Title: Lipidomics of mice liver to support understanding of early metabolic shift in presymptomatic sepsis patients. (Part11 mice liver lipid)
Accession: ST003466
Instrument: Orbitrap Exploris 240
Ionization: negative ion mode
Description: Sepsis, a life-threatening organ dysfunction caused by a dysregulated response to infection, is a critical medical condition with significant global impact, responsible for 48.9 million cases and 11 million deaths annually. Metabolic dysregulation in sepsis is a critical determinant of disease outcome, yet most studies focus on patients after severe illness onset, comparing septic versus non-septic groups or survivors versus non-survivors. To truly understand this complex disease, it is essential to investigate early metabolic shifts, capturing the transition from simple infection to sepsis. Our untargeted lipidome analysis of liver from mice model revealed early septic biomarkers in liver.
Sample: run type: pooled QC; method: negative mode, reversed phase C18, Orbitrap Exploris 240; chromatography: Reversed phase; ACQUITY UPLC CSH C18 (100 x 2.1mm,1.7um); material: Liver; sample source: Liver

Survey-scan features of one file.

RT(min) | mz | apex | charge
3.24 | 729.097 | 5.5e5 | -
3.24 | 699.107 | 5.4e5 | -
3.24 | 737.993 | 5.0e5 | 1
3.24 | 594.122 | 2.4e5 | -
3.25 | 567.088 | 1.5e6 | -
3.25 | 203.087 | 1.1e6 | -
3.25 | 539.130 | 6.0e5 | -
3.25 | 201.071 | 5.0e5 | -
3.25 | 203.074 | 4.6e5 | -
3.25 | 619.058 | 4.0e5 | 1
3.25 | 730.040 | 3.4e5 | -
3.25 | 593.122 | 3.3e5 | -
3.25 | 861.337 | 3.2e5 | 1
3.25 | 589.070 | 3.2e5 | -
3.26 | 623.109 | 9.8e5 | 1
3.26 | 1124.187 | 9.7e5 | 1
3.26 | 701.084 | 8.3e5 | 1
3.26 | 719.091 | 6.1e5 | 1
3.26 | 618.057 | 6.0e5 | -
3.26 | 625.030 | 5.7e5 | 1
3.26 | 626.106 | 5.1e5 | 1
3.26 | 693.034 | 4.2e5 | -
3.26 | 462.116 | 4.0e5 | -
3.26 | 683.006 | 3.8e5 | -
3.26 | 668.033 | 3.8e5 | -
3.26 | 684.006 | 3.1e5 | -
3.26 | 227.493 | 2.5e5 | -
3.26 | 1073.278 | 2.4e5 | -
3.26 | 463.113 | 2.4e5 | -
3.27 | 649.131 | 1.5e6 | 1
3.27 | 595.101 | 5.6e5 | -
3.27 | 664.082 | 4.6e5 | -
3.27 | 829.133 | 4.5e5 | 1
3.27 | 606.140 | 4.2e5 | -
3.27 | 720.010 | 3.8e5 | 1
3.27 | 665.082 | 3.5e5 | 1
3.27 | 736.519 | 3.2e5 | -
3.27 | 685.003 | 2.9e5 | -
3.27 | 667.115 | 2.9e5 | -
3.27 | 508.122 | 2.8e5 | -
3.27 | 658.004 | 2.6e5 | -
3.27 | 695.111 | 2.3e5 | -
3.27 | 321.904 | 2.1e5 | -
3.27 | 235.926 | 1.8e5 | -
3.29 | 645.130 | 4.1e5 | -
3.29 | 746.118 | 3.4e5 | -
3.29 | 861.085 | 2.8e5 | 1
3.29 | 747.116 | 2.7e5 | -
3.29 | 655.068 | 2.1e5 | 1
3.30 | 736.016 | 5.2e5 | 1
3.30 | 745.118 | 4.1e5 | -
3.30 | 746.045 | 3.5e5 | 1
3.31 | 299.002 | 2.8e5 | -
3.32 | 210.950 | 7.9e5 | -
3.32 | 256.955 | 7.4e5 | -
3.32 | 641.107 | 6.0e5 | 1
3.32 | 731.065 | 4.2e5 | 1
3.32 | 935.107 | 1.6e5 | 1
3.32 | 821.115 | 1.5e5 | -
3.33 | 717.104 | 4.8e5 | 1
3.33 | 697.108 | 3.1e5 | 1
3.33 | 671.098 | 3.0e5 | 1
3.33 | 757.075 | 2.8e5 | 1
3.33 | 937.088 | 2.0e5 | 1
3.35 | 681.078 | 7.3e5 | 1
3.35 | 787.064 | 4.6e5 | 1
3.35 | 785.090 | 3.4e5 | 1
3.36 | 341.049 | 2.9e5 | -
3.39 | 875.137 | 1.6e5 | 1
3.41 | 630.007 | 2.7e5 | 1
3.41 | 640.035 | 2.5e5 | 1
3.42 | 744.046 | 6.8e5 | 1
3.42 | 754.075 | 2.5e5 | 1
3.43 | 734.019 | 5.5e5 | 1
3.43 | 645.131 | 4.7e5 | 1
3.43 | 373.045 | 4.6e5 | 1
3.43 | 297.047 | 4.4e5 | 1
3.45 | 657.138 | 1.5e6 | 1
3.45 | 593.121 | 5.4e5 | 1
3.45 | 589.070 | 4.6e5 | 1
3.45 | 795.088 | 3.9e5 | 1
3.45 | 670.117 | 3.4e5 | -
3.45 | 759.003 | 3.2e5 | -
3.45 | 631.078 | 2.7e5 | 1
3.45 | 639.127 | 2.4e5 | 1
3.45 | 683.134 | 2.4e5 | 1
3.45 | 701.028 | 2.2e5 | -
3.45 | 694.054 | 1.8e5 | 1
3.45 | 449.043 | 1.5e5 | -
3.45 | 703.025 | 1.5e5 | -
3.46 | 739.992 | 1.0e6 | 1
3.46 | 595.099 | 8.8e5 | 1
3.46 | 756.053 | 7.9e5 | 1
3.46 | 711.069 | 6.3e5 | 1
3.46 | 641.106 | 5.6e5 | 1
3.46 | 699.106 | 4.6e5 | 1
3.46 | 203.087 | 4.5e5 | -
3.46 | 777.082 | 3.2e5 | 1
3.46 | 760.004 | 3.0e5 | -
3.46 | 1276.187 | 2.8e5 | 1
